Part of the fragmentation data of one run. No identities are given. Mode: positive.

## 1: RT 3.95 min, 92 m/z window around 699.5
204.0818, 317
614.2617, 259
658.2874, 550
664.3046, 675
666.2877, 277
670.3829, 547
673.2631, 293
697.3557, 999
697.8546, 433
698.3545, 365

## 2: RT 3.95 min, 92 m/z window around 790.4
126.0511, 576
138.0522, 667
168.0646, 397
204.0836, 999
366.1319, 361
617.6293, 361
640.5126, 436
712.5511, 302
715.5494, 432
719.5402, 332

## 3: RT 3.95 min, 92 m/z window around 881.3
138.0505, 948
168.0626, 501
204.0848, 999
290.0822, 398
366.1531, 432
728.4267, 435
752.5978, 553
758.5969, 400
769.6375, 402
797.1359, 410

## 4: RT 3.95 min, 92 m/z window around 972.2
126.0513, 232
138.0529, 407
168.0650, 440
186.0766, 176
204.0835, 999
672.7811, 188
798.5084, 186
833.3467, 229
843.4415, 153
863.0738, 175

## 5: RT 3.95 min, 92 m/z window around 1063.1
138.0520, 537
138.0634, 356
168.0642, 601
204.0841, 999
366.1341, 573
731.4944, 262
859.4589, 336
860.3788, 285
895.5455, 264
1068.5271, 447

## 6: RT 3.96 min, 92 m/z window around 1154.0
204.0829, 333
636.2524, 999
637.2542, 331
962.3626, 331
1135.4235, 589
1151.4537, 362
1152.4712, 560
1174.4192, 797
1175.4443, 516
1190.3899, 784

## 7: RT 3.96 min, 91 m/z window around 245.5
141.9562, 90
149.0204, 92
182.9576, 90
207.0297, 119
223.0604, 302
267.0581, 188
270.1657, 95
279.1434, 999
280.1458, 159
281.0491, 118

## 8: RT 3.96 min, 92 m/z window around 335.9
182.0793, 98
281.0484, 67
295.1640, 999
296.1661, 169
297.0810, 50
310.6749, 799
311.1769, 203
311.6741, 81
338.1691, 145
519.2919, 72

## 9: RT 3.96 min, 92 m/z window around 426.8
386.1975, 48
388.2115, 134
389.2277, 46
395.1904, 109
406.2230, 999
407.2244, 269
408.2237, 75
465.2382, 304
465.5714, 196
465.9081, 77

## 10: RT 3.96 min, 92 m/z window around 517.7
441.7986, 679
442.7996, 219
443.7981, 179
445.7903, 193
459.8065, 171
488.2624, 207
519.2906, 532
520.2916, 154
546.2726, 999
547.2758, 262

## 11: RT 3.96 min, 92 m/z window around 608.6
136.0737, 64
375.1691, 50
499.1673, 53
517.1869, 68
620.3401, 999
621.3432, 308
622.3386, 99
636.2579, 146
637.2597, 53
642.3220, 71

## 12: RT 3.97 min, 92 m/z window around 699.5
646.5991, 282
658.2911, 239
664.3031, 556
665.2990, 425
670.3841, 310
697.3531, 999
697.8518, 450
698.3513, 587
698.3884, 222
699.3415, 246

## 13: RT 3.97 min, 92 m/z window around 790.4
126.0554, 437
138.0527, 927
168.0636, 519
204.0847, 999
339.1146, 443
366.1453, 875
634.1110, 444
673.2448, 645
688.2316, 589
1168.9485, 494

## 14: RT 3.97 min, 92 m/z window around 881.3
138.0520, 372
168.0618, 576
186.0753, 285
204.0849, 999
366.1385, 431
527.5295, 303
616.6296, 328
666.3099, 312
817.5553, 283
828.6151, 317

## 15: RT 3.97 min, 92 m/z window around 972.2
126.0565, 371
138.0522, 999
168.0621, 568
204.0850, 956
204.0968, 353
339.1282, 321
366.1353, 409
749.8620, 308
805.1107, 383
851.1226, 361

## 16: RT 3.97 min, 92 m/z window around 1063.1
138.0503, 700
168.0623, 718
204.0835, 999
366.1345, 637
823.0659, 298
829.4088, 299
838.6061, 300
859.8978, 355
930.0663, 316
1042.9730, 335

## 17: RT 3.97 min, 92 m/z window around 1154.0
138.0510, 686
204.0845, 709
636.2630, 949
637.2656, 574
1152.4288, 917
1152.4769, 531
1153.4429, 507
1173.4529, 682
1174.4275, 999
1190.4034, 711

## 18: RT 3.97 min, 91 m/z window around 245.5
141.9554, 177
149.0209, 164
182.9580, 136
207.0294, 189
223.0600, 536
223.9862, 144
267.0603, 355
279.1446, 999
280.1517, 145
281.0482, 216

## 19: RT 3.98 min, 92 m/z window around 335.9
182.0788, 75
281.0485, 42
295.1635, 999
296.1656, 161
310.6753, 223
311.1750, 63
338.1685, 37

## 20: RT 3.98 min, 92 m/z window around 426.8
388.2105, 201
389.2351, 181
395.1891, 291
406.2232, 999
407.2259, 260
420.2022, 112
431.2124, 193
465.2370, 673
465.5715, 434
465.9009, 176

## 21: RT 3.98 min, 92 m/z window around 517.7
441.7968, 722
442.8000, 319
443.8024, 150
445.7924, 225
486.2514, 164
488.2607, 170
505.2353, 248
519.2907, 281
546.2726, 999
547.2735, 224

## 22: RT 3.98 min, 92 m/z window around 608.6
136.0724, 71
456.1791, 58
499.1734, 69
500.8453, 62
517.1902, 117
620.3373, 999
621.3432, 337
622.3409, 74
636.2537, 216
637.2589, 78

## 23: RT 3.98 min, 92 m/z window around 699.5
168.0636, 380
551.2597, 573
647.1523, 403
667.2931, 504
670.3820, 835
697.3427, 834
697.3788, 644
697.8581, 999
698.3337, 613
698.3630, 530

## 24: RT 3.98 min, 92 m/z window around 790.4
138.0506, 596
168.0636, 559
186.0741, 507
204.0821, 999
366.1336, 635
634.5550, 443
656.4783, 468
678.6007, 423
769.3228, 394
859.9045, 437

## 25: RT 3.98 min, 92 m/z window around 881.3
126.0519, 380
138.0523, 641
168.0628, 633
204.0863, 999
366.1378, 539
650.8839, 377
657.5269, 447
708.5007, 464
733.6136, 363
739.4160, 383

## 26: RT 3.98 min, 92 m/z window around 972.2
138.0529, 719
168.0625, 485
204.0838, 999
695.8091, 270
733.9141, 277
750.7055, 249
775.6341, 253
789.6122, 287
845.4760, 297
850.9199, 298

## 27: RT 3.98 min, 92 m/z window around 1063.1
138.0517, 487
168.0618, 671
186.0725, 403
204.0849, 999
290.0847, 329
366.1373, 297
807.6422, 375
852.3584, 275
952.3659, 349
1004.5273, 269

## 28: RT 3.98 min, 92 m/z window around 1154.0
168.0588, 565
204.0831, 779
636.2529, 823
938.3132, 614
950.2991, 505
991.6165, 574
1135.4392, 553
1152.4261, 959
1173.4362, 562
1174.4156, 999

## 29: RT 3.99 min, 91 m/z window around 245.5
141.9549, 396
149.0208, 361
182.9590, 376
207.0284, 320
223.0607, 999
223.9853, 291
267.0581, 717
270.1667, 295
279.1474, 928
281.0491, 452

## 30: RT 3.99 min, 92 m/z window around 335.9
182.0789, 75
281.0476, 50
295.1636, 999
296.1665, 160
297.0796, 40
310.6736, 124

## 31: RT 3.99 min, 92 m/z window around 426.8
215.1363, 206
388.2158, 310
389.2309, 215
390.2307, 260
395.1882, 314
406.2209, 999
420.2009, 224
431.2080, 693
465.2397, 667
465.5701, 418

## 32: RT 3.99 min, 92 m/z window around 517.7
441.7982, 999
442.7983, 424
443.7997, 243
445.7878, 265
459.8123, 225
488.2690, 160
490.2722, 155
505.2327, 242
519.2875, 181
546.2715, 655

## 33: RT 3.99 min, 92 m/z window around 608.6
136.0720, 179
499.1713, 168
517.1863, 196
595.6986, 168
618.3001, 387
619.3187, 156
620.3388, 999
621.3455, 237
636.2572, 526
640.2864, 385

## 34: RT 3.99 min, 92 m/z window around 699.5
204.0825, 227
554.6083, 243
568.7223, 328
586.8217, 229
591.7853, 230
619.3039, 257
629.7000, 324
670.3865, 999
697.3506, 465
697.8445, 363

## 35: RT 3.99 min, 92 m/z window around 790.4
126.0515, 481
138.0513, 874
168.0630, 891
186.0757, 618
204.0845, 999
366.1356, 581
528.1926, 485
623.6033, 410
624.5353, 546
635.5745, 453

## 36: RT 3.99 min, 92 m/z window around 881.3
138.0527, 444
168.0609, 689
204.0857, 999
366.1417, 470
623.6600, 460
633.9042, 515
639.5156, 569
699.8645, 487
740.5304, 556
827.9175, 647

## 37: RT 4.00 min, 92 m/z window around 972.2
138.0504, 392
168.0613, 706
204.0843, 999
737.5258, 372
780.5891, 382
808.5329, 389
818.8696, 392
845.8992, 354
856.9162, 356
906.5954, 412

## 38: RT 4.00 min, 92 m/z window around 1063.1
138.0531, 524
168.0617, 768
204.0913, 999
290.0883, 494
759.6647, 383
801.6100, 325
826.8208, 312
827.4046, 365
853.5831, 370
1124.0112, 425

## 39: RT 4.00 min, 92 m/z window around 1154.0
168.0616, 330
204.0831, 274
636.2585, 999
818.8364, 292
863.4467, 266
871.4275, 268
952.5507, 280
955.5349, 385
968.6009, 353
1174.4570, 350

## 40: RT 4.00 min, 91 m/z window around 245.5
149.0203, 389
182.9570, 270
207.0289, 337
217.1033, 270
223.0604, 999
223.9834, 262
267.0594, 579
279.1537, 545
281.0470, 470
292.1929, 240

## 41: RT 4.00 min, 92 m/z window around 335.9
182.0786, 74
281.0475, 120
282.0481, 33
295.1637, 999
296.1654, 162
297.0797, 75
310.6727, 78
338.1689, 35

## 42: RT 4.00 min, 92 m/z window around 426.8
215.1370, 206
388.2142, 370
389.2298, 311
390.2269, 330
406.2188, 806
420.2025, 255
421.2035, 240
431.2098, 999
432.2100, 236
456.2538, 261

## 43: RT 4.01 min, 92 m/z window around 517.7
441.7972, 999
442.7969, 322
443.7972, 252
445.7958, 410
459.8112, 297
488.2619, 323
489.2632, 175
505.2350, 277
523.2480, 187
546.2734, 259

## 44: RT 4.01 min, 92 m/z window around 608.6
456.1727, 310
499.1744, 302
517.1968, 359
618.3074, 999
618.3339, 373
619.3036, 350
620.3323, 539
636.2592, 700
637.2618, 368
640.2927, 959

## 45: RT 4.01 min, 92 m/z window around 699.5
204.0860, 529
439.2133, 431
566.5849, 549
590.7304, 440
626.6488, 536
640.6222, 583
641.8580, 459
670.3902, 999
671.3890, 789
696.7321, 435

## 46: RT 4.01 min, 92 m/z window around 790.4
138.0514, 999
168.0612, 702
186.0710, 539
204.0834, 810
366.1248, 532
622.6677, 533
653.6064, 710
674.5328, 500
674.5903, 500
697.5998, 564

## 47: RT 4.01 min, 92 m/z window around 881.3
138.0538, 679
168.0629, 642
204.0862, 999
660.7266, 520
703.6180, 440
704.6074, 440
735.5226, 549
749.4730, 454
775.4853, 641
901.9455, 553

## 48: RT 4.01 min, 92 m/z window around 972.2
138.0565, 670
168.0629, 710
204.0833, 999
366.1375, 736
760.4369, 579
763.5431, 870
798.3837, 527
810.4386, 597
836.4879, 607
844.6006, 745

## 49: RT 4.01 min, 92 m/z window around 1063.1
138.0520, 711
168.0617, 711
204.0876, 999
366.1302, 575
755.4751, 466
813.6642, 403
817.4382, 404
834.3447, 544
846.3585, 438
895.7351, 507

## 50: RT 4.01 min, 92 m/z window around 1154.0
366.1381, 742
822.9249, 779
883.4058, 999
904.3397, 700
919.3082, 705
934.5724, 711
1135.4160, 784
1152.4135, 878
1156.3856, 791
1174.4418, 975

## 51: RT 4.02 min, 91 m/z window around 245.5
141.9559, 376
149.0196, 284
207.0289, 274
217.1042, 320
223.0621, 999
246.8586, 322
267.0609, 500
279.1601, 491
281.0476, 382
292.1915, 553

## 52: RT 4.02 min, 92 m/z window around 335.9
182.0781, 83
281.0480, 363
282.0490, 85
292.1918, 95
295.1630, 999
296.1643, 168
297.0793, 254
310.6750, 94
361.1847, 179
361.3872, 159

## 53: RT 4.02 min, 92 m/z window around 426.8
388.2116, 553
406.2218, 540
421.2066, 390
431.2094, 575
451.2284, 999
451.4778, 988
451.7267, 363
456.2513, 266
464.2122, 774
465.2143, 330

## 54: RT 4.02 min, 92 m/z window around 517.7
439.8024, 122
441.7970, 999
442.7989, 337
443.7989, 209
445.7914, 269
459.8118, 193
488.2597, 196
490.2802, 128
505.2365, 222
531.2581, 169

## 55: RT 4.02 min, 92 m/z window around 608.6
499.1706, 273
517.1856, 370
601.3088, 304
603.3000, 183
618.3094, 999
619.3042, 234
620.3282, 273
636.2614, 596
637.2558, 211
640.2850, 423

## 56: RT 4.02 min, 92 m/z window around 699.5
138.0505, 434
204.0817, 595
550.6214, 590
571.7361, 441
604.5718, 433
617.6238, 459
668.6168, 455
670.3820, 999
715.4067, 583
716.4087, 741

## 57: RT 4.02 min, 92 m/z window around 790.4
126.0563, 518
138.0515, 869
168.0646, 696
204.0853, 999
290.0820, 475
649.6107, 441
654.5453, 443
660.5263, 445
666.4522, 447
771.4160, 667

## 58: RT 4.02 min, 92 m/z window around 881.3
138.0514, 830
168.0625, 580
186.0761, 696
204.0847, 999
676.6788, 425
792.4441, 460
901.4435, 588
901.9479, 490
912.4904, 444
1199.8790, 424

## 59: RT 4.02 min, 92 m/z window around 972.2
138.0530, 698
204.0795, 999
647.5720, 544
731.4354, 642
764.3498, 525
777.5218, 860
782.4618, 598
800.6916, 538
830.4565, 889
852.5161, 555

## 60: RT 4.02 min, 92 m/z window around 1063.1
138.0491, 805
168.0644, 890
204.0830, 999
366.1337, 759
789.5197, 943
802.7120, 692
819.4406, 699
833.3745, 705
858.4763, 715
886.3652, 908

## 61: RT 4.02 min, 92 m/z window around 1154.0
619.2466, 967
837.4036, 643
865.3742, 653
881.5488, 659
977.6192, 781
980.4636, 608
999.2684, 790
1000.2142, 615
1024.4861, 889
1174.4142, 999

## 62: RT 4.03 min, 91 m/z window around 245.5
141.9552, 285
149.0208, 305
182.9595, 326
207.0298, 312
223.0602, 999
223.9865, 278
267.0617, 549
279.1550, 385
281.0478, 427
292.1923, 481

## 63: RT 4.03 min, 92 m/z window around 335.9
281.0470, 999
282.0487, 262
292.1906, 208
295.1626, 944
297.0795, 571
299.0665, 214
352.1823, 224
361.1839, 841
361.3867, 789
361.5876, 365

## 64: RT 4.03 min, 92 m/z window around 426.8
388.2132, 301
390.2256, 127
406.2223, 267
420.2000, 165
421.2046, 165
451.2282, 999
451.4785, 972
451.7325, 564
464.2113, 481
465.2165, 130

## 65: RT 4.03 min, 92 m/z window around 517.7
371.7962, 176
441.7977, 999
442.7991, 467
443.7955, 265
445.7950, 366
459.8130, 268
460.8103, 174
488.2634, 320
505.2396, 464
506.2575, 237

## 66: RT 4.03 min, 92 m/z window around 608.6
355.0704, 465
517.1876, 497
601.2983, 848
601.6381, 675
601.9694, 456
618.3046, 999
619.3094, 552
636.2508, 489
637.2542, 453
640.2870, 436

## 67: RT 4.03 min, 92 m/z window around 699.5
138.0559, 567
204.0827, 999
579.6791, 671
597.6819, 681
632.5934, 700
670.3813, 758
671.3868, 836
697.3462, 619
715.4062, 666
716.3970, 804

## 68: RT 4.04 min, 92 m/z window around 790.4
126.0539, 368
138.0516, 385
168.0618, 370
186.0763, 300
204.0897, 999
618.6046, 269
625.6749, 250
1043.8715, 242
1145.8579, 281
1151.1957, 226

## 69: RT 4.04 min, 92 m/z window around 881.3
138.0502, 839
168.0619, 585
204.0824, 999
366.1343, 392
659.5032, 454
677.5332, 478
728.6172, 381
733.7134, 383
737.4767, 384
922.0587, 472

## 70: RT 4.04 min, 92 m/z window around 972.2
138.0510, 549
204.0822, 999
366.1672, 422
735.7043, 385
747.7600, 388
779.4606, 616
785.4250, 398
800.4711, 446
828.4935, 363
880.4017, 421

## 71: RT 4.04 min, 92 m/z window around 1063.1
138.0538, 653
168.0640, 941
204.0845, 999
780.5785, 543
801.6318, 661
805.7605, 663
813.5529, 666
859.6384, 608
919.4474, 629
1004.4753, 576

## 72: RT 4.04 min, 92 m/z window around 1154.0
204.0825, 424
636.2643, 999
816.4385, 566
853.6126, 579
879.4579, 991
937.2651, 379
941.1386, 380
973.3650, 386
1004.3195, 549
1174.4242, 509

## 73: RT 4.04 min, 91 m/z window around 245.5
141.9567, 322
149.0206, 363
182.9602, 319
205.0853, 307
207.0298, 375
223.0602, 999
231.1658, 329
267.0603, 557
279.1539, 387
281.0471, 432

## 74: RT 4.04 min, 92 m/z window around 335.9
281.0474, 999
282.0470, 254
295.1615, 472
297.0791, 718
299.0681, 268
301.1380, 217
352.1828, 291
361.1860, 938
361.3848, 707
361.5861, 317

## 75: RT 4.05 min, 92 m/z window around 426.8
388.2091, 308
406.2242, 448
417.7197, 413
418.2290, 249
420.2003, 204
451.2262, 999
451.4811, 847
451.7287, 386
464.2076, 262
474.2527, 272

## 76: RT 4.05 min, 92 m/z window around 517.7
441.7971, 999
442.7956, 398
443.7993, 153
445.7899, 299
474.2486, 198
484.2319, 142
488.2600, 413
490.2717, 173
504.2586, 141
505.2376, 410

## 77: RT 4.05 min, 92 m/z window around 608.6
355.0622, 565
487.7252, 403
601.2896, 999
601.6362, 555
606.3271, 386
618.3322, 519
623.2899, 391
636.2583, 777
640.2823, 385
715.4011, 593

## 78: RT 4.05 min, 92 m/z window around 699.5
126.0548, 465
138.0531, 616
168.0618, 521
204.0851, 766
565.6606, 379
588.5892, 475
670.3920, 600
708.3588, 424
715.4047, 999
716.3350, 426

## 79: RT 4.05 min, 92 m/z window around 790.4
126.0542, 236
138.0526, 391
204.0844, 999
568.6779, 246
607.6379, 273
678.5984, 248
686.6208, 228
708.6463, 285
834.4264, 458
975.8118, 310

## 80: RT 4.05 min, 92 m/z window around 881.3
138.0528, 793
168.0613, 673
204.0835, 999
658.5902, 342
744.5329, 619
895.3566, 359
901.4229, 520
901.9290, 340
902.4472, 360
912.4370, 503

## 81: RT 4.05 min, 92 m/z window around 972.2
138.0517, 837
204.0808, 963
645.5474, 905
650.5132, 999
712.9543, 856
728.1824, 769
771.4075, 890
789.6241, 900
846.4319, 777
947.3842, 822

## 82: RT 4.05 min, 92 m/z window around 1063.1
138.0525, 695
144.0584, 753
204.0840, 999
659.5493, 691
792.5273, 707
910.0614, 974
912.5755, 759
929.4038, 875
936.2731, 988
1022.3505, 688

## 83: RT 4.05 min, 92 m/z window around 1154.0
807.4646, 906
830.4163, 689
835.5091, 864
860.3911, 701
888.7820, 713
915.3691, 723
981.3568, 874
982.4547, 999
1064.6335, 780
1175.4357, 819

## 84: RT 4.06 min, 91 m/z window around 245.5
149.0202, 286
207.0305, 261
217.1032, 214
223.0623, 671
263.1349, 221
267.0589, 381
279.1576, 281
280.6601, 999
281.0465, 267
281.1646, 252

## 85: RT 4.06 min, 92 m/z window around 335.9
281.0482, 999
282.0477, 283
295.0921, 519
295.1639, 200
297.0801, 708
299.0668, 248
352.1843, 230
361.1828, 631
361.3850, 566
361.5830, 266

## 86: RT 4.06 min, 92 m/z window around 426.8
388.2102, 206
406.2222, 524
407.2239, 140
417.7197, 999
418.2216, 457
420.2012, 131
451.2293, 445
451.4744, 323
451.7300, 126
474.2544, 211

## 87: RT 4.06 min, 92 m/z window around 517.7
439.8044, 166
441.7980, 999
442.8008, 386
443.8061, 190
445.7923, 310
474.2530, 155
486.2457, 156
505.2398, 262
511.1861, 155
560.3115, 598

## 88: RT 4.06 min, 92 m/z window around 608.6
136.0744, 551
355.0719, 639
370.1393, 784
456.1713, 628
499.1689, 597
601.3020, 999
616.3774, 580
636.2608, 706
637.2562, 590
715.4115, 643

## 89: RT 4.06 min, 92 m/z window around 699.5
168.0683, 533
204.0816, 839
538.7229, 559
550.6385, 518
569.6274, 622
594.6777, 563
619.6129, 999
670.3854, 881
675.3647, 808
1151.2070, 613

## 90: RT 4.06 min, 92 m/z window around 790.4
126.0520, 203
138.0546, 245
168.0649, 270
204.0839, 439
635.5850, 213
834.4204, 999
834.4681, 286
835.4271, 454
835.4687, 218
1043.8619, 176

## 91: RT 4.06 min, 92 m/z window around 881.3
138.0526, 999
168.0622, 534
186.0755, 582
204.0841, 708
659.7048, 448
744.7480, 476
768.6256, 483
901.4539, 680
912.4404, 579
1129.5693, 469

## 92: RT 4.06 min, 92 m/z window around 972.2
138.0508, 559
186.0763, 517
204.0893, 794
717.0179, 476
747.4544, 518
757.7005, 652
762.4861, 589
790.4932, 999
820.5635, 746
874.4277, 630

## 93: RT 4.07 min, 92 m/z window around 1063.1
138.0576, 985
168.0623, 689
204.0820, 994
736.3631, 999
775.4935, 854
785.5865, 688
798.4059, 809
839.5639, 711
874.9406, 968
1178.0601, 702

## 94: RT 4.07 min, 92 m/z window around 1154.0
636.2579, 610
729.6674, 736
735.5573, 657
737.5107, 739
897.3704, 725
901.3535, 999
920.5247, 734
936.3856, 694
1134.4365, 611
1156.4067, 926

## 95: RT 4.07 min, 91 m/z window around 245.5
207.0278, 42
223.0616, 92
263.1360, 46
267.0600, 55
280.6620, 999
281.1633, 302
281.6622, 63
333.1886, 46
444.2217, 73
461.2477, 86

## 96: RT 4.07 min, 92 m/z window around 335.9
249.0490, 159
277.0802, 275
281.0476, 638
282.0468, 175
295.0924, 999
297.0791, 444
298.0823, 155
299.0657, 177
317.0710, 237
361.1816, 238

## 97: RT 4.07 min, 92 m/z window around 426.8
388.2124, 117
404.2046, 148
406.2208, 679
407.2209, 148
417.7186, 999
418.2215, 448
444.2248, 110
451.4787, 142
461.2422, 245
474.2511, 102

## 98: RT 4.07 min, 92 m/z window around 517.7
333.1862, 77
441.7971, 457
442.7973, 146
443.8011, 84
445.7893, 99
459.8072, 112
488.2607, 88
505.2313, 103
560.3151, 999
561.3201, 386

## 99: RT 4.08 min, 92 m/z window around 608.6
481.1653, 427
559.8945, 461
570.1733, 497
582.3047, 999
587.1925, 620
595.6974, 476
598.2589, 904
604.2930, 610
614.2378, 427
636.2523, 814

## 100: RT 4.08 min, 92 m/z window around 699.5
138.0529, 424
570.8359, 374
604.2733, 533
614.2315, 999
620.2527, 420
624.6442, 316
638.6284, 411
642.4936, 367
670.3834, 639
715.3887, 371

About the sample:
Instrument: TripleTOF 6600
